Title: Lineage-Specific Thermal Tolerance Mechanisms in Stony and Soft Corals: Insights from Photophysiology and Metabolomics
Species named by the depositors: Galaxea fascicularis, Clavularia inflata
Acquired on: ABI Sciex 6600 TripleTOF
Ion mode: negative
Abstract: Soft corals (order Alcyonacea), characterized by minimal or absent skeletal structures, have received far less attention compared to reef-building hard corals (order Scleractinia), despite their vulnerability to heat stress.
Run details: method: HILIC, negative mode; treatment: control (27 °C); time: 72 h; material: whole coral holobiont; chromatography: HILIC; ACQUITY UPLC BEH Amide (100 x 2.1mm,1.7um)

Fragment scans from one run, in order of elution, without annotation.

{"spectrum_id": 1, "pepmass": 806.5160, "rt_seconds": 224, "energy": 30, "mz_values": [61.992, 152.037, 746.282], "intensity_values": [29, 100, 68]}

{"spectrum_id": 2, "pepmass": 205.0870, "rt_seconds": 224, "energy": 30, "mz_values": [59.021, 119.022], "intensity_values": [42, 100]}

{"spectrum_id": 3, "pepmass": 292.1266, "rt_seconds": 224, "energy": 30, "mz_values": [61.989, 152.036, 231.890], "intensity_values": [100, 4, 5]}

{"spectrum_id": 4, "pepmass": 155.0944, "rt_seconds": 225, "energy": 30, "mz_values": [59.014, 76.972], "intensity_values": [100, 14]}

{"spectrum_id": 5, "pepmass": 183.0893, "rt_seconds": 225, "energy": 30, "mz_values": [68.998, 95.014, 109.014, 123.005, 137.010], "intensity_values": [17, 100, 86, 23, 96]}

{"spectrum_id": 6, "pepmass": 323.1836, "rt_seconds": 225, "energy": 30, "mz_values": [59.014], "intensity_values": [100]}

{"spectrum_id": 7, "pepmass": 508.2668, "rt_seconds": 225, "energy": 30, "mz_values": [152.992, 375.215, 393.252, 421.274, 436.280, 464.262, 464.283], "intensity_values": [10, 9, 6, 3, 100, 7, 63]}

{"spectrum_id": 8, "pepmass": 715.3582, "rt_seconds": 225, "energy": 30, "mz_values": [715.279], "intensity_values": [100]}

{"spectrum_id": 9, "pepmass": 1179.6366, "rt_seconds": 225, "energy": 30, "mz_values": [61.989, 1119.534, 1119.586, 1119.621], "intensity_values": [4, 46, 46, 100]}

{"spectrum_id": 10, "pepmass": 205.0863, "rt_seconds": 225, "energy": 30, "mz_values": [59.016], "intensity_values": [100]}

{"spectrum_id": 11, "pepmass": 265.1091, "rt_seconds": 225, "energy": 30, "mz_values": [59.014, 96.961, 150.031], "intensity_values": [13, 100, 10]}

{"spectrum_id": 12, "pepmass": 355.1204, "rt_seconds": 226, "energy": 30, "mz_values": [61.989], "intensity_values": [100]}

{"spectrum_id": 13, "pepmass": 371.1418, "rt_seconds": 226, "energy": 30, "mz_values": [42.000, 130.086, 248.981], "intensity_values": [21, 18, 100]}

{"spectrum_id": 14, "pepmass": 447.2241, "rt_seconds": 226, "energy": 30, "mz_values": [417.202, 447.228], "intensity_values": [43, 100]}

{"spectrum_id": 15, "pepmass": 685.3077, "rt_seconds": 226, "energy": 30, "mz_values": [415.160], "intensity_values": [100]}

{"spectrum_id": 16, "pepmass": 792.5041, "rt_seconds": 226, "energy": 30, "mz_values": [241.015, 792.503], "intensity_values": [1, 100]}

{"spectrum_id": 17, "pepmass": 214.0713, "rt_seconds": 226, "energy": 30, "mz_values": [61.991], "intensity_values": [100]}

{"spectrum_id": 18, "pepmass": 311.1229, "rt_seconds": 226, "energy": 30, "mz_values": [59.017, 61.990], "intensity_values": [98, 100]}

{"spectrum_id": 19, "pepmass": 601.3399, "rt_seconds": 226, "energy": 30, "mz_values": [601.319, 601.349], "intensity_values": [100, 38]}

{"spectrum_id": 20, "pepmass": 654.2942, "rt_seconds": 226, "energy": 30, "mz_values": [280.001, 538.242, 594.244, 594.266], "intensity_values": [22, 43, 30, 100]}

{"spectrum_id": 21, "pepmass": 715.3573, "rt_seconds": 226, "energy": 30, "mz_values": [317.206, 368.141], "intensity_values": [100, 81]}

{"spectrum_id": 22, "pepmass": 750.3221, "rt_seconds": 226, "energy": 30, "mz_values": [61.988], "intensity_values": [100]}

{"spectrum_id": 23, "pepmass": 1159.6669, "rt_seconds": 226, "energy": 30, "mz_values": [1099.648], "intensity_values": [100]}

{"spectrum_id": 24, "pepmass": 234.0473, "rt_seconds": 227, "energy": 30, "mz_values": [61.990], "intensity_values": [100]}

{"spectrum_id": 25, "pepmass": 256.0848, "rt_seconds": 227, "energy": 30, "mz_values": [59.016, 79.957, 80.967, 136.996, 182.053], "intensity_values": [33, 20, 32, 32, 100]}

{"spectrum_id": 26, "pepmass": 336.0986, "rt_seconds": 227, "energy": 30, "mz_values": [225.110, 319.071], "intensity_values": [100, 60]}

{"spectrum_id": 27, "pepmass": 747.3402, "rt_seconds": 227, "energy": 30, "mz_values": [106.984, 271.159, 271.176, 289.178, 397.138, 415.150, 687.299, 687.337], "intensity_values": [9, 10, 10, 55, 29, 100, 16, 25]}

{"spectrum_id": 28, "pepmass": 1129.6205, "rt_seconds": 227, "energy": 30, "mz_values": [1069.599, 1069.734], "intensity_values": [100, 21]}

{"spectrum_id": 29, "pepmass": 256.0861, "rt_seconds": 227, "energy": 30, "mz_values": [59.015, 61.987, 79.957, 80.967, 182.047], "intensity_values": [64, 7, 32, 36, 100]}

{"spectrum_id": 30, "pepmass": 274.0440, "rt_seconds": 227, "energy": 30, "mz_values": [61.989, 106.980], "intensity_values": [9, 100]}

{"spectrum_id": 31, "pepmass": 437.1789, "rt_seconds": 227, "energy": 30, "mz_values": [42.002, 223.121, 251.113, 401.239], "intensity_values": [6, 34, 100, 9]}

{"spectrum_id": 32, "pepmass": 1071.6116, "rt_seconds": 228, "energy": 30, "mz_values": [541.176, 795.409, 817.382, 835.396, 843.406, 1071.614], "intensity_values": [6, 29, 7, 11, 4, 100]}

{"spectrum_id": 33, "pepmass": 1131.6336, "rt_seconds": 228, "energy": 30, "mz_values": [795.416, 1071.566, 1071.625], "intensity_values": [6, 20, 100]}

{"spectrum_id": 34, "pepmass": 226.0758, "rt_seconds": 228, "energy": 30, "mz_values": [59.014, 79.958, 152.039], "intensity_values": [91, 32, 100]}

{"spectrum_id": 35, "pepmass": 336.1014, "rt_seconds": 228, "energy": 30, "mz_values": [148.034, 319.074], "intensity_values": [76, 100]}

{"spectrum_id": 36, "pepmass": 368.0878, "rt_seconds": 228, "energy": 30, "mz_values": [59.015, 157.035, 201.025], "intensity_values": [22, 9, 100]}

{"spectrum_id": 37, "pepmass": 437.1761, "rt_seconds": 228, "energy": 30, "mz_values": [41.996, 42.004, 152.998, 223.114, 223.131, 251.114, 401.239], "intensity_values": [16, 33, 52, 44, 88, 100, 51]}

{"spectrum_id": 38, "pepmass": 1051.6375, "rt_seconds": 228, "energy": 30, "mz_values": [541.183, 559.192, 795.415, 797.388, 797.426, 813.387, 813.437, 815.450, 1051.647], "intensity_values": [1, 6, 3, 2, 8, 3, 2, 2, 100]}

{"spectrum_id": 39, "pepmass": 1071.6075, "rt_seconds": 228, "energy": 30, "mz_values": [795.412, 1051.615, 1051.651, 1071.596], "intensity_values": [100, 18, 37, 88]}

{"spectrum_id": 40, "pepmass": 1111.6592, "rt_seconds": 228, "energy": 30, "mz_values": [1051.643], "intensity_values": [100]}

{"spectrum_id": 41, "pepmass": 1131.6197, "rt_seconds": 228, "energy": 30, "mz_values": [1051.636, 1071.562, 1071.598, 1071.633, 1071.715], "intensity_values": [28, 10, 71, 100, 38]}

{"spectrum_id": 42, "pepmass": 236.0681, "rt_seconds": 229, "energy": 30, "mz_values": [41.999, 50.005, 57.994, 61.988, 65.012, 94.030, 141.003, 148.021], "intensity_values": [76, 17, 27, 28, 38, 46, 28, 100]}

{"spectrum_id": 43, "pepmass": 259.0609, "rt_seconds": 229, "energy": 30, "mz_values": [42.997, 59.018, 61.989, 96.961, 117.004, 138.972, 180.980], "intensity_values": [16, 25, 100, 65, 9, 48, 22]}

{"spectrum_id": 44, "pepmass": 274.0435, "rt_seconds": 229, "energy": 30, "mz_values": [106.981], "intensity_values": [100]}

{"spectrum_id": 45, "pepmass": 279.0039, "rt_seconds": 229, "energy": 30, "mz_values": [61.989], "intensity_values": [100]}

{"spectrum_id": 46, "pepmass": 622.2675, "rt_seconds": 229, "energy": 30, "mz_values": [295.982, 506.211, 562.247, 578.267, 622.268], "intensity_values": [32, 3, 20, 3, 100]}

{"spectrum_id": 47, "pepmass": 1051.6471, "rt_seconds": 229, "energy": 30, "mz_values": [541.174, 559.190, 795.370, 795.413, 797.421, 813.417, 1051.641], "intensity_values": [3, 3, 1, 9, 4, 4, 100]}

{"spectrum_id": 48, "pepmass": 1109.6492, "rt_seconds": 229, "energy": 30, "mz_values": [795.386, 1049.626], "intensity_values": [8, 100]}

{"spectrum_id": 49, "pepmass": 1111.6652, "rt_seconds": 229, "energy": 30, "mz_values": [1051.646], "intensity_values": [100]}

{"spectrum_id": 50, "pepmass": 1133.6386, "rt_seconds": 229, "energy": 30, "mz_values": [1051.636, 1051.660, 1051.698, 1073.592, 1073.629], "intensity_values": [59, 26, 20, 67, 100]}

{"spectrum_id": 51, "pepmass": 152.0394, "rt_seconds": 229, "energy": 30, "mz_values": [79.957, 152.038], "intensity_values": [100, 5]}

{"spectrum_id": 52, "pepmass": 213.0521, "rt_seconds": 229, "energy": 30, "mz_values": [152.038], "intensity_values": [100]}

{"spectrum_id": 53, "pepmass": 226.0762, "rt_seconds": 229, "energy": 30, "mz_values": [59.014, 79.957, 106.980, 152.039], "intensity_values": [95, 36, 3, 100]}

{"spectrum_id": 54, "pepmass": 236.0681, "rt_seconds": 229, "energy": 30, "mz_values": [41.998, 148.025, 181.020], "intensity_values": [100, 59, 87]}

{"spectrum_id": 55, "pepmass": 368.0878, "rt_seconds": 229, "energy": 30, "mz_values": [59.014, 157.035, 201.023], "intensity_values": [23, 7, 100]}

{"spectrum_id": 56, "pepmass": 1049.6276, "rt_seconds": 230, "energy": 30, "mz_values": [541.174, 795.401, 821.389, 1049.624], "intensity_values": [21, 48, 5, 100]}

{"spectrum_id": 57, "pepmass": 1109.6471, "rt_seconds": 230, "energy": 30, "mz_values": [795.402, 813.407, 1049.628], "intensity_values": [11, 4, 100]}

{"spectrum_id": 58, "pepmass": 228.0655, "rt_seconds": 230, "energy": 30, "mz_values": [59.014, 60.993, 61.022, 79.957, 81.953, 106.982, 151.031, 152.035, 154.035, 166.054], "intensity_values": [21, 15, 3, 100, 16, 32, 8, 6, 24, 4]}

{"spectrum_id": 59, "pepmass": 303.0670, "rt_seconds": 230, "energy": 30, "mz_values": [59.015, 74.028, 159.015, 161.012, 197.054, 198.980, 201.018], "intensity_values": [61, 41, 100, 40, 22, 90, 34]}

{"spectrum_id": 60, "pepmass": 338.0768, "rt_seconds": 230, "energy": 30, "mz_values": [59.013, 248.973], "intensity_values": [4, 100]}
